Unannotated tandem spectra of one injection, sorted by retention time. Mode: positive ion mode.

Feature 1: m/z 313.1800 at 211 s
81.0704 150
93.0703 156
95.0857 142
105.0702 999
107.0859 159
111.0442 149
119.0857 273
133.1011 162
267.1737 196
313.1796 326

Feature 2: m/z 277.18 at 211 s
95.0859 479
107.0858 845
109.1014 999
121.1013 534
123.0805 237
203.1793 392
213.1637 757
231.1744 317
259.1692 320
277.1784 517

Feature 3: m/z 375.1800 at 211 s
85.0290 117
105.0701 129
107.0493 98
139.0753 181
159.1167 510
185.1326 107
187.1116 999
205.1227 128
219.1377 290
375.1761 292

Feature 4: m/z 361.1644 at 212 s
79.0547 169
81.0703 365
95.0859 293
125.0597 999
173.1324 242
201.1271 354
219.1377 186
281.1533 290
297.1481 155
299.1639 237

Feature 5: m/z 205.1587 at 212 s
81.0704 250
107.0858 279
131.0856 277
135.0804 244
145.1012 551
149.0961 292
159.1168 635
177.1274 310
187.1480 332
205.1587 999

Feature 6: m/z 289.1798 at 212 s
95.0859 125
107.0858 134
183.1165 109
199.1482 112
201.1641 109
225.1637 208
243.1743 999
244.1779 122
271.1684 131
289.1797 374

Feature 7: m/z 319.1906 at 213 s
81.0704 709
85.0654 999
93.0703 674
95.0859 721
107.0858 813
119.0858 668
147.1169 627
173.1321 683
191.1429 564
259.1693 595

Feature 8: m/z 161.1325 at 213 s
69.0705 35
81.0704 354
91.0546 53
93.0703 111
95.0861 27
105.0702 541
106.0735 32
119.0857 321
133.1013 215
161.1325 999

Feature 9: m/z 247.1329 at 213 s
81.0340 121
105.0701 97
113.0599 160
117.0701 97
119.0857 999
131.0855 114
145.1012 165
147.0804 441
159.1168 488
187.1117 161

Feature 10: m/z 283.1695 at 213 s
105.0701 255
111.0443 251
119.0857 544
145.1012 396
159.1167 999
187.1115 522
205.1220 248
237.1637 317
247.1317 273
283.1696 425

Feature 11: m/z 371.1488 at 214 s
95.0132 227
145.1012 187
173.0962 382
185.0959 85
201.0910 999
202.0946 88
205.1222 85
219.1012 128
233.1171 110
261.1121 233

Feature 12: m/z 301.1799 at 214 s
93.0702 828
105.0701 857
107.0857 896
119.0856 804
121.0649 873
135.0805 772
145.1012 945
187.1480 903
283.1689 999
301.1788 807

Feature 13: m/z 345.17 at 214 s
81.0339 562
81.0704 568
95.0495 689
107.0858 572
161.1325 499
171.1165 572
173.1324 506
189.1275 517
281.1535 518
345.1677 999

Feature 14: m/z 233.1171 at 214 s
95.0859 140
105.0701 190
119.0857 503
131.0855 146
143.0854 162
145.1011 386
147.0804 288
159.1167 999
187.1117 430
233.1171 250

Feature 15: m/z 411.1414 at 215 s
68.0817 56
86.1212 50
103.0397 53
114.0916 316
161.1299 56
201.0887 63
279.7935 68
363.1455 76
411.1417 999

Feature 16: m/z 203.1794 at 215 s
81.0704 565
95.0859 465
105.0702 378
109.1014 324
119.0857 371
121.1013 326
133.1012 356
147.1167 901
161.1324 282
203.1794 999

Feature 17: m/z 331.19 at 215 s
81.0704 309
93.0703 304
95.0859 387
105.0702 999
107.0860 442
119.0857 462
145.1012 435
267.1741 403
285.1845 413
331.1900 421

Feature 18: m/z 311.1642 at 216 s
105.0702 533
119.0857 999
133.0651 433
145.1013 490
147.0804 510
165.0911 510
173.0961 423
247.1480 879
265.1585 429
311.1638 618

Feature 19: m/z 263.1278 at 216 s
119.0494 847
143.0856 267
157.1012 618
161.0962 301
173.0597 331
185.0962 996
189.0911 673
203.1068 514
205.0860 999
231.1016 583

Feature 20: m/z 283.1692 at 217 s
105.0702 298
145.1011 275
169.1011 179
181.1010 185
195.1168 283
237.1635 806
255.1741 999
256.1775 158
265.1583 223
283.1690 442

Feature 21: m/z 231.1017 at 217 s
119.0493 991
133.1012 205
143.0855 137
147.0803 345
157.1011 227
161.0960 682
171.0801 149
173.0596 386
185.0960 142
189.0909 999

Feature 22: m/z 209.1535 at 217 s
61.0291 156
85.0652 445
93.0702 190
107.0858 146
133.1011 146
147.1167 486
149.1324 999
151.1116 142
173.1324 514
191.1429 226

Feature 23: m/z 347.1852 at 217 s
93.0706 258
95.0861 286
105.0702 300
107.0858 428
119.0856 248
121.0650 999
121.1014 243
135.0803 284
145.1010 258
283.1693 398

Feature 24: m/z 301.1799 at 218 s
93.0702 622
95.0858 294
105.0700 373
107.0857 299
135.0803 992
139.0751 999
145.1009 316
163.1114 258
205.1219 213
245.1168 244

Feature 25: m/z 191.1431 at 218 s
85.0652 303
105.0700 286
107.0857 172
119.0855 176
131.0854 215
133.1010 182
147.1166 999
149.1323 654
173.1322 595
191.1428 425

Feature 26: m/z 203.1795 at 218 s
81.0703 209
95.0858 399
105.0701 522
107.0857 186
109.1013 350
119.0856 370
133.1011 396
147.1166 932
161.1322 260
203.1792 999

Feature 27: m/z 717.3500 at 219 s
369.1674 915
370.1707 999
371.1732 241

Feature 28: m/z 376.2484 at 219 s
105.0702 183
107.0858 69
121.1014 93
140.0706 297
154.0861 82
177.1639 66
312.2321 236
330.2428 999
331.2462 153
358.2379 191

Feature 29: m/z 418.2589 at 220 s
86.0604 296
98.0604 999
138.0912 793
150.0913 606
152.1069 464
175.1481 794
178.0860 409
221.1535 873
241.1949 409
372.2534 250

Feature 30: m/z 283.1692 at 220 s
93.0703 953
95.0859 411
105.0702 828
107.0858 346
125.0598 458
131.0856 602
139.0754 999
145.1012 949
181.1012 372
195.1169 400

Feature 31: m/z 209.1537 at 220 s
61.0291 172
85.0652 474
93.0702 215
107.0857 193
133.1012 165
147.1167 482
149.1324 999
151.1115 172
173.1324 528
191.1430 230

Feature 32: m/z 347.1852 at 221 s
95.0860 542
105.0702 994
107.0859 547
119.0857 754
121.0650 317
131.0854 324
133.1012 478
145.1011 378
147.1167 434
175.1482 999

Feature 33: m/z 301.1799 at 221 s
93.0703 610
95.0859 239
105.0702 578
107.0858 303
121.0650 362
135.0805 999
139.0754 875
145.1011 338
245.1171 234
283.1687 397

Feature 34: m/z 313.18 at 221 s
93.0703 250
105.0701 999
107.0858 128
119.0857 453
133.0649 154
133.1010 143
147.0803 206
161.0959 117
295.1686 153
313.1790 226

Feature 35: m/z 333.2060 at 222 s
93.0703 362
95.0860 346
105.0702 874
107.0858 554
111.0445 389
119.0857 509
121.1013 371
135.0805 999
139.0755 437
233.1535 381

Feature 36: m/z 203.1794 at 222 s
81.0704 252
95.0860 483
105.0702 447
107.0859 256
109.1015 398
119.0858 427
133.1013 365
147.1169 775
161.1326 235
203.1796 999

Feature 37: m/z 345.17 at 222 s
121.0650 177
135.0804 282
159.1167 116
171.1167 420
189.1274 232
211.1117 115
253.1585 440
263.1425 257
281.1534 999
282.1569 144

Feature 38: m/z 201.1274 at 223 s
131.0856 192
145.1011 128
159.0804 999
159.1166 388
160.0836 77
173.1324 77
201.1273 443

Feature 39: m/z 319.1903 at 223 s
85.0652 922
93.0702 370
105.0702 327
107.0858 526
111.0443 999
119.0856 317
139.0388 634
145.1009 397
243.1375 423
259.1690 345

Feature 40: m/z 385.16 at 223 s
114.0917 95
299.1617 454
300.1655 56
327.1570 718
328.1607 86
341.1721 429
385.1624 999

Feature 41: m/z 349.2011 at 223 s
79.0548 209
81.0704 307
93.0703 287
95.0859 430
105.0702 999
107.0859 779
119.0857 310
121.1014 424
135.1168 249
149.1326 207

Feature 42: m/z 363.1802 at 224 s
105.0701 999
111.0443 772
119.0857 225
135.0804 422
139.0756 152
145.1010 195
173.1325 264
175.1478 189
281.1527 157
283.1690 277

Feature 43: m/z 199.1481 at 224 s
57.0706 144
142.0776 88
143.0855 316
156.0933 126
157.1011 999
158.1044 88
170.1089 174
171.1167 633
184.1245 171
199.1480 308

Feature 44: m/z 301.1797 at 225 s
93.0702 692
95.0858 315
105.0701 567
107.0857 375
121.0649 499
135.0805 907
139.0752 999
145.1010 385
245.1169 287
283.1687 338

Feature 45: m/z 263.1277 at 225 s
131.0855 147
145.1011 106
157.1010 239
158.1089 155
159.1167 160
173.1323 263
185.0959 999
186.0992 111
217.1221 584
231.1013 332

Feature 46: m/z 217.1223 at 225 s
119.0857 98
131.0855 226
143.0855 112
145.1011 175
157.1011 251
158.1089 310
173.1323 129
185.0959 999
186.0994 112
217.1223 128

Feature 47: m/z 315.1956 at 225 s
81.0339 489
81.0703 478
93.0701 438
95.0494 442
95.0858 410
96.0446 549
105.0701 562
107.0858 647
121.1012 589
125.0598 999

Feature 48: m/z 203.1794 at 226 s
81.0703 378
95.0858 525
105.0701 786
109.1013 390
119.0856 488
133.1011 589
147.1166 994
157.1010 547
159.1166 762
203.1792 999

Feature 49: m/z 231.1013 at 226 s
142.0777 104
143.0854 141
154.0775 72
157.1011 412
159.1167 119
169.1010 199
175.1115 55
185.0959 999
186.0992 113
231.1013 565

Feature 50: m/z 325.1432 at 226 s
81.0339 215
95.0495 98
121.0649 186
157.1012 115
185.0960 395
230.0936 245
233.1322 167
251.1429 138
281.1533 106
325.1431 999

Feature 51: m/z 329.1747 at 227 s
81.0704 80
95.0859 157
109.1014 150
125.0598 999
163.0753 95
173.1323 193
177.0907 85
201.1273 503
219.1378 597
220.1412 65

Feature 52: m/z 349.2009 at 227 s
81.0704 302
93.0702 345
95.0859 502
105.0702 222
107.0858 999
109.1014 228
119.0857 217
121.1013 558
135.1168 317
149.1324 267

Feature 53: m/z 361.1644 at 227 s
79.0547 309
81.0703 458
95.0131 270
95.0858 438
125.0597 999
145.1012 237
173.1321 265
201.1275 403
228.1141 234
269.1532 233

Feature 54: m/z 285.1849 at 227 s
95.0858 126
105.0701 999
107.0857 87
111.0443 142
119.0856 624
133.1011 227
145.1011 95
147.1167 86
229.1221 100
285.1850 105

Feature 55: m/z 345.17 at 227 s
107.0857 515
111.0443 305
121.0648 291
135.0801 392
153.0908 571
171.1165 999
189.1273 675
235.1311 360
281.1527 542
299.1636 536

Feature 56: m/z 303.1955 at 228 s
81.0704 452
93.0702 405
95.0859 999
105.0701 468
109.1014 370
119.0856 852
133.1011 478
145.1012 369
167.1065 412
285.1843 340

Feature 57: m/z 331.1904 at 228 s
95.0859 212
119.0857 208
139.0753 280
145.1011 184
147.1168 272
229.1222 192
239.1793 284
267.1741 539
285.1847 999
313.1794 234

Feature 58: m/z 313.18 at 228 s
105.0702 201
159.0805 182
183.1168 243
211.1119 183
239.1792 360
249.1638 256
267.1742 999
285.1848 242
295.1692 330
313.1796 700

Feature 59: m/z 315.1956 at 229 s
81.0339 560
81.0703 394
93.0703 513
95.0494 421
95.0859 436
97.0651 414
107.0857 831
121.1011 542
125.0597 999
315.1945 419

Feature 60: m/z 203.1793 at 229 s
81.0704 252
95.0859 568
105.0701 269
107.0858 377
109.1014 377
119.0857 264
133.1012 349
147.1168 599
161.1325 222
203.1794 999

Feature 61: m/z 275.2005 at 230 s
107.0857 223
109.1014 164
121.1013 215
145.1011 439
159.1168 340
205.1222 584
215.1793 999
229.1588 384
229.1942 174
275.2000 304

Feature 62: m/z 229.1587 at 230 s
145.1012 73
155.0855 141
169.1012 145
173.0961 373
173.1323 81
183.1169 135
185.1324 78
211.1124 87
211.1480 179
229.1587 999

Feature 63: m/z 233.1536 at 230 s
55.0549 50
83.0496 999
109.0651 136
133.0648 71
145.1011 82
147.1168 107
173.0960 66
175.1116 143
215.1430 101
233.1535 939

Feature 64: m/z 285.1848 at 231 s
95.0859 183
105.0702 999
119.0858 216
145.1011 231
183.1169 280
211.1117 230
225.1635 180
239.1793 362
267.1742 963
285.1849 723

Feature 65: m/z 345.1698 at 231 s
105.0702 494
107.0857 509
121.0649 594
157.1010 504
161.1327 536
171.1165 999
189.1276 706
281.1534 939
299.1639 534
345.1675 868

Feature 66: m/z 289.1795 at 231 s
119.0856 627
133.1012 277
173.1324 254
185.1321 243
215.1064 305
225.1636 288
231.1378 235
243.1740 999
271.1688 671
289.1790 801

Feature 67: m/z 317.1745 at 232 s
81.0704 854
93.0702 956
95.0493 704
95.0858 873
97.0651 837
107.0859 999
119.0858 834
125.0599 804
135.0802 747
317.1708 922

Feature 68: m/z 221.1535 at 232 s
95.0859 139
105.0701 120
107.0858 245
119.0856 363
133.1012 239
147.1167 213
175.1480 999
176.1513 112
203.1793 102
221.1532 96

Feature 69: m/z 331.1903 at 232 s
95.0859 219
105.0702 320
119.0857 295
161.1324 202
175.1481 718
176.1558 165
221.1537 210
239.1794 169
267.1746 205
285.1848 999

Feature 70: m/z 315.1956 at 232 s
81.0340 623
81.0705 574
93.0703 533
95.0496 432
95.0860 516
97.0651 397
107.0859 829
121.1013 542
125.0598 999
315.1943 385

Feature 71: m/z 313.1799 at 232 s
95.0495 374
95.0860 451
105.0702 442
119.0858 466
175.1480 501
176.1557 509
267.1740 999
285.1846 396
295.1690 491
313.1792 936

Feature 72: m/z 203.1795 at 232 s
81.0704 334
95.0859 505
105.0702 431
107.0858 286
109.1015 400
119.0857 420
133.1012 410
147.1168 828
161.1325 275
203.1794 999

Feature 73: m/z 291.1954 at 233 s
81.0704 555
93.0703 783
95.0859 999
105.0702 740
107.0858 887
119.0858 663
133.1012 622
145.1012 783
147.1168 513
171.1168 476

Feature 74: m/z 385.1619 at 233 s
341.1721 999
342.1759 133
385.1620 267

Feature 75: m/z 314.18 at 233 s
95.0495 739
95.0859 999
105.0702 726
107.0859 905
119.0857 816
121.1013 750
125.0598 791
145.1012 739
175.1482 813
176.1555 727

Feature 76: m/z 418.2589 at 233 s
86.0605 366
98.0604 999
138.0913 399
145.1012 244
241.1949 488
251.1793 309
269.1896 245
326.2479 468
354.2426 607
372.2537 357

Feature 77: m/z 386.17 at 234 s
329.1717 62
341.1722 999
342.1755 602
343.1812 77
386.1647 153

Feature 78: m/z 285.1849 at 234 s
95.0859 288
105.0701 745
119.0856 302
175.1478 235
183.1167 251
229.1221 230
239.1791 603
257.1898 223
267.1740 226
285.1845 999

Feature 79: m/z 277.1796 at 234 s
69.0705 336
93.0702 428
95.0859 616
107.0858 999
109.1014 293
121.1013 470
133.1012 272
135.1167 560
149.1324 266
277.1786 320

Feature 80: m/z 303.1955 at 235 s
81.0703 479
95.0859 617
107.0859 474
109.1015 558
119.0856 539
121.1013 730
133.1011 479
189.1637 755
239.1797 502
257.1898 999

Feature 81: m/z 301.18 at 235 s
95.0495 196
95.0859 175
105.0702 779
119.0857 216
145.1012 258
183.1169 181
225.1636 199
255.1743 240
283.1691 999
301.1791 330

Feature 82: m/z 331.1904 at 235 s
95.0859 246
105.0700 253
119.0856 300
161.1319 195
175.1479 715
221.1534 221
239.1791 236
267.1743 246
285.1844 999
313.1790 185

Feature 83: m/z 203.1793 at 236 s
81.0703 265
95.0859 586
105.0701 314
107.0857 320
109.1014 457
119.0856 533
133.1011 359
147.1167 570
161.1324 242
203.1793 999

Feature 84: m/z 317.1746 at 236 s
85.0652 999
95.0130 101
105.0701 90
107.0859 82
113.0599 503
119.0855 78
131.0854 80
137.0232 265
147.1167 104
189.1272 117

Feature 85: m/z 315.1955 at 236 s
81.0339 550
81.0703 467
93.0702 612
95.0858 508
97.0650 402
107.0857 731
119.0857 427
125.0598 999
269.1900 481
315.1950 730

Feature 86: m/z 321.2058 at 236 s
81.0703 679
93.0701 454
95.0858 999
109.1013 389
111.0442 418
119.0856 810
133.1010 555
137.0960 406
167.1066 430
191.1063 502

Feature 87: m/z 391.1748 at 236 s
79.0547 526
107.0493 532
139.0752 508
149.0231 695
159.1166 620
187.1115 999
233.1166 549
249.1272 426
267.1376 460
295.1326 383

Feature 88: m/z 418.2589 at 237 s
86.0606 597
98.0605 999
114.0917 397
121.1015 713
224.1282 510
241.1947 428
251.1793 475
269.1904 619
354.2433 688
372.2546 459

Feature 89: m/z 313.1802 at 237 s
93.0704 179
105.0703 999
119.0858 328
133.0648 141
133.1013 114
147.0805 167
159.1168 189
267.1385 117
295.1698 110
313.1806 197

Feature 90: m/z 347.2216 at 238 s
105.0702 615
111.0444 999
119.0857 307
121.0651 304
125.0599 417
175.1481 519
221.1535 502
269.1900 560
297.1849 398
315.1954 347

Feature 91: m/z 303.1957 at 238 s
81.0704 516
93.0704 420
95.0860 999
105.0702 456
107.0858 316
109.1015 403
111.0444 378
119.0858 683
133.1012 507
137.0961 321

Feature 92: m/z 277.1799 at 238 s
69.0705 226
81.0704 192
93.0703 313
95.0859 408
107.0859 674
119.0856 200
121.1014 382
133.1013 213
135.1169 371
277.1779 999

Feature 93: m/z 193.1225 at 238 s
79.0546 447
83.0859 677
91.0545 462
93.0701 923
105.0700 568
107.0856 725
121.1011 532
137.0595 464
147.1165 999
193.1219 450

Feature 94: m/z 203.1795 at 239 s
81.0704 192
95.0859 527
105.0702 254
107.0859 333
109.1015 376
119.0857 215
133.1013 233
147.1168 460
161.1325 182
203.1795 999

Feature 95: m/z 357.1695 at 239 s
81.0340 924
157.1011 345
166.0864 427
185.0959 319
208.1342 350
251.1431 999
279.1382 920
297.1482 764
325.1438 743
357.1672 862

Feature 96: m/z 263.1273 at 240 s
153.0910 115
157.1011 238
159.1169 87
173.1325 149
179.0703 999
185.0961 458
203.1066 87
217.1223 325
231.1014 147
235.1323 168

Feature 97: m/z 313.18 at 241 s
93.0703 202
95.0859 134
105.0702 999
119.0857 359
133.0646 147
133.1015 134
147.0804 133
267.1738 219
295.1688 157
313.1797 301

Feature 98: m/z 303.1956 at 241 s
81.0703 680
93.0703 613
95.0859 999
105.0701 721
107.0857 468
119.0856 831
123.0806 610
133.1013 619
137.0960 469
285.1848 463

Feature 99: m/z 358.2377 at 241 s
93.0703 210
107.0857 344
121.1013 829
135.1170 221
140.0705 999
159.1168 237
182.1175 747
196.1333 365
248.1640 231
330.2421 346

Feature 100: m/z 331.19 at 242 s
93.0702 482
95.0858 601
105.0702 999
107.0858 752
109.1014 354
119.0856 666
121.1013 726
133.1011 449
140.0705 632
175.1480 489

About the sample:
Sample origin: Euphorbiaceae
Acquired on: Q-Exactive Plus
Preparation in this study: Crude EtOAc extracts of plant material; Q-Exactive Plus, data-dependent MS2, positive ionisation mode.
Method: Q-Exactive Plus, ddMS2, positive mode
Setting: New Caledonia
Material: plant crude extract
Extract: ethyl acetate
Title: New Caledonian Euphorbiaceae part1
